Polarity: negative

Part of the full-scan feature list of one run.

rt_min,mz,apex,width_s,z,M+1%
1.75,306.788,1.7e1,15,-,-
1.75,187.886,1.1e1,5,-,-
1.79,191.022,1.9e1,9,-,-
1.79,143.898,1.5e1,14,-,-
1.80,111.012,1.8e1,12,-,-
1.82,305.788,1.8e1,7,-,-
1.82,146.899,1.6e1,12,-,-
1.82,308.782,1.3e1,7,-,-
1.87,794.938,1.5e1,5,-,-
1.92,340.111,2.1e1,4,-,-
1.94,137.008,1.7e1,16,-,-
1.94,146.938,1.6e1,8,-,-
1.94,772.077,1.3e1,4,-,-
1.99,438.044,2.1e1,12,-,-
1.99,1007.293,9.1e0,6,-,-
1.99,240.873,8.1e0,12,-,-
2.01,146.898,2.0e1,9,-,-
2.02,144.896,1.3e1,5,-,-
2.02,145.903,9.1e0,10,-,-
2.06,302.789,1.5e1,10,-,-
2.09,989.354,2.0e1,8,-,-
2.13,148.899,1.2e1,10,-,-
2.13,300.794,1.1e1,5,-,-
2.13,116.929,1.0e1,8,-,-
2.14,137.009,1.9e1,12,-,-
2.14,303.790,1.3e1,10,-,-
2.16,305.788,2.3e1,22,-,-
2.23,137.007,2.1e1,6,-,-
2.23,145.898,1.2e1,22,-,-
2.23,188.886,8.0e0,12,-,-
2.23,492.762,7.7e0,8,-,-
2.23,297.809,7.1e0,13,-,-
2.23,214.831,7.1e0,10,-,-
2.26,300.794,1.2e1,5,-,-
2.30,667.070,8.2e0,6,-,-
2.33,508.098,1.8e1,9,-,-
2.35,234.873,6.8e0,8,-,-
2.36,144.899,2.0e1,29,-,-
2.36,529.734,1.0e1,5,-,-
2.40,184.890,1.5e1,24,-,-
2.40,142.898,1.0e1,9,-,-
2.41,190.890,1.5e1,7,-,-
2.43,304.787,2.1e1,8,-,-
2.43,148.899,1.5e1,9,-,-
2.43,247.940,1.5e1,12,-,-
2.45,220.831,1.5e1,9,-,-
2.45,300.798,1.5e1,13,-,-
2.45,401.812,8.1e0,6,-,-
2.47,437.027,1.8e1,5,-,-
2.48,215.820,4.1e0,7,-,-
2.50,140.902,1.6e1,31,-,-
2.55,580.966,2.3e1,4,-,-
2.55,190.887,9.1e0,6,-,-
2.57,306.875,1.0e1,10,-,-
2.60,532.941,2.1e1,6,-,-
2.60,143.899,1.9e1,10,-,-
2.60,142.897,9.1e0,8,-,-
2.65,310.787,1.4e1,12,-,-
2.65,145.899,1.3e1,13,-,-
2.67,437.038,8.9e0,11,-,-
2.67,394.840,7.2e0,4,-,-
2.70,143.900,1.9e1,37,-,-
2.70,220.834,1.3e1,9,-,-
2.70,217.833,9.1e0,4,-,-
2.70,234.875,8.1e0,9,-,-
2.72,116.928,1.4e1,26,-,-
2.72,301.790,1.4e1,7,-,-
2.72,146.940,1.0e1,7,-,-
2.74,247.946,1.7e1,13,-,-
2.74,238.871,9.1e0,12,-,-
2.77,240.872,1.2e1,9,-,-
2.87,531.723,6.1e0,8,-,-
2.89,190.891,1.2e1,19,-,-
2.94,304.785,2.2e1,6,-,-
2.94,184.893,9.1e0,11,-,-
2.94,480.942,6.4e0,6,-,-
2.96,188.889,1.3e1,27,-,-
2.96,342.855,1.1e1,10,-,-
2.98,137.010,2.3e1,13,-,-
2.98,238.871,6.1e0,11,-,-
2.99,306.793,2.1e1,8,-,-
2.99,145.902,1.1e1,9,-,-
3.03,540.038,2.1e1,5,-,-
3.03,190.887,1.4e1,10,-,-
3.03,187.892,1.1e1,17,-,-
3.08,304.791,2.0e1,7,-,-
3.08,142.899,1.0e1,9,-,-
3.08,575.928,4.3e0,9,-,-
3.09,247.936,1.4e1,8,-,-
3.11,477.027,1.9e1,15,-,-
3.11,214.828,5.1e0,5,-,-
3.13,145.898,1.3e1,14,-,-
3.15,144.897,1.9e1,10,-,-
3.18,140.899,1.8e1,8,-,-
3.18,220.826,9.4e0,6,-,-
3.20,148.901,1.7e1,11,-,-
3.20,144.902,1.6e1,12,-,-
3.20,300.799,1.4e1,11,-,-
3.20,401.817,1.4e1,12,-,-
3.23,187.889,1.0e1,6,-,-
3.25,190.890,1.2e1,10,-,-
3.26,298.797,8.4e0,7,-,-
3.45,784.149,1.8e1,10,-,-
3.47,143.901,2.3e1,9,-,-
3.49,303.798,1.4e1,7,-,-
3.61,116.929,2.0e1,18,-,-
3.61,140.899,1.4e1,8,-,-
3.61,240.871,1.1e1,8,-,-
3.62,187.888,1.1e1,13,-,-
3.64,305.786,2.3e1,7,-,-
3.64,304.797,2.2e1,7,-,-
3.64,713.237,2.1e1,6,-,-
3.64,144.897,2.0e1,17,-,-
3.64,436.051,1.4e1,9,-,-
3.64,145.898,1.0e1,7,-,-
3.86,246.936,2.3e1,8,-,-
3.86,143.901,2.1e1,9,-,-
3.88,866.097,1.1e1,6,-,-
3.91,137.008,1.8e1,26,-,-
3.93,144.897,2.0e1,14,-,-
3.93,747.002,1.3e1,9,-,-
3.98,785.017,2.0e1,8,-,-
4.00,137.012,1.9e1,10,-,-
4.01,885.104,1.9e1,9,-,-
4.01,142.897,1.5e1,17,-,-
4.03,305.795,2.0e1,9,-,-
4.03,190.885,1.6e1,9,-,-
4.03,220.832,1.3e1,11,-,-
4.05,308.787,1.5e1,6,-,-
4.06,795.117,5.1e0,6,-,-
4.08,148.899,1.4e1,18,-,-
4.08,190.889,1.1e1,8,-,-
4.08,192.889,9.1e0,8,-,-
4.13,140.900,2.2e1,9,-,-
4.13,144.899,2.1e1,9,-,-
4.15,304.791,2.4e1,10,-,-
4.17,300.791,1.6e1,10,-,-
4.37,142.899,1.5e1,13,-,-
4.39,140.899,2.2e1,14,-,-
4.39,218.827,1.1e1,12,-,-
4.40,188.893,1.2e1,8,-,-
4.42,144.896,2.1e1,11,-,-
4.42,190.889,1.5e1,10,-,-
4.42,145.900,1.4e1,11,-,-
4.44,301.790,1.5e1,8,-,-
4.46,740.037,1.3e1,6,-,-
4.46,216.829,1.0e1,7,-,-
4.46,214.830,9.0e0,7,-,-
4.49,340.858,8.1e0,7,-,-
4.51,148.900,1.5e1,13,-,-
4.68,308.790,1.7e1,6,-,-
4.71,250.948,2.3e1,7,-,-
4.71,115.923,1.3e1,13,-,-
4.73,102.941,1.7e1,6,-,-
4.74,304.790,2.0e1,10,-,-
4.74,137.011,1.8e1,10,-,-
4.74,148.902,1.5e1,4,-,-
4.76,305.785,1.9e1,7,-,-
4.78,302.789,1.7e1,9,-,-
4.80,145.898,1.5e1,15,-,-
4.81,726.090,1.8e1,10,-,-
4.83,142.901,1.6e1,17,-,-
4.83,717.045,1.4e1,9,-,-
4.85,913.354,2.1e1,8,-,-
4.86,184.890,2.3e1,18,-,-
4.86,222.851,1.3e1,8,-,-
4.90,580.877,1.7e1,8,-,-
4.91,188.886,1.2e1,9,-,-
4.93,115.001,1.9e1,6,-,-
4.93,316.867,9.1e0,4,-,-
5.00,308.791,1.4e1,7,-,-
5.00,730.249,1.1e1,9,-,-
5.03,721.048,1.7e1,10,-,-
5.03,316.875,1.0e1,10,-,-
5.05,142.897,1.3e1,11,-,-
5.07,302.790,2.3e1,11,-,-
5.08,144.900,2.3e1,9,-,-
5.08,306.791,2.3e1,11,-,-
5.08,137.008,1.8e1,22,-,-
5.08,301.792,1.2e1,9,-,-
5.10,140.900,2.1e1,29,-,-
5.10,145.899,2.0e1,33,-,-
5.12,627.681,5.1e0,10,-,-
5.14,148.903,1.4e1,7,-,-
5.14,270.863,1.3e1,12,-,-
5.15,137.008,1.8e1,22,-,-
5.15,216.826,8.1e0,8,-,-
5.15,430.814,7.1e0,9,-,-
5.15,322.744,4.6e0,9,-,-
5.17,534.170,1.3e1,7,-,-
5.19,299.794,1.2e1,6,-,-
5.19,217.830,1.1e1,11,-,-
5.19,222.832,6.9e0,11,-,-
5.20,306.782,2.4e1,11,-,-
5.20,492.103,1.1e1,7,-,-
5.20,750.287,8.1e0,7,-,-
5.22,187.892,1.9e1,19,-,-
5.22,220.831,1.9e1,12,-,-
5.24,701.213,1.7e1,6,-,-
5.24,214.835,8.9e0,8,-,-
